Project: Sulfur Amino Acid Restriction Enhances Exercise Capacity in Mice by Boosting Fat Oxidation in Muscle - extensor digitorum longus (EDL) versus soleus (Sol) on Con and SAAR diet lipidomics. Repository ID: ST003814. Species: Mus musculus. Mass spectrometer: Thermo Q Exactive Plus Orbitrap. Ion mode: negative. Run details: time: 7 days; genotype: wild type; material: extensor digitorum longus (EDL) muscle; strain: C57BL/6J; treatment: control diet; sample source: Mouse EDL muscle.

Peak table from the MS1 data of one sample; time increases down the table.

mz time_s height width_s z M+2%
269.838 334 1.8e5 28 - -
250.015 334 1.5e5 23 - -
466.239 334 9.2e4 21 - -
451.219 336 8.2e5 16 - -
249.978 336 4.5e5 33 - -
253.827 336 3.0e5 40 - -
297.869 336 3.0e5 27 - -
299.866 336 2.9e5 30 - -
299.829 336 2.3e5 34 - -
283.119 336 1.2e5 38 - -
217.039 336 9.0e4 11 - -
539.271 337 3.7e5 31 - -
393.214 337 2.0e5 38 - -
271.835 337 1.9e5 27 - -
263.994 337 1.8e5 18 - -
236.972 337 1.2e5 42 - -
341.109 338 5.5e5 69 - -
427.174 338 3.1e5 17 - -
613.308 338 2.1e5 30 - -
467.250 340 1.9e5 48 - -
283.420 340 1.1e5 10 - -
479.215 341 2.9e5 28 - -
421.172 344 2.2e5 10 - -
397.128 344 9.0e4 7 - -
245.140 347 1.1e5 35 - -
303.182 353 1.4e5 44 - -
242.148 357 1.5e5 37 - -
389.183 358 2.8e5 56 - -
478.238 358 2.1e5 25 - -
455.188 358 9.0e4 21 - -
405.015 361 3.0e5 8 - -
287.129 361 1.7e5 14 - -
403.018 362 3.5e5 10 - -
361.188 362 9.9e4 38 - -
397.164 364 3.5e5 23 - -
803.393 364 3.2e5 14 1 -
381.133 364 3.2e5 25 - -
529.206 364 2.0e5 24 - -
499.196 364 1.4e5 23 - -
457.167 364 1.1e5 34 - -
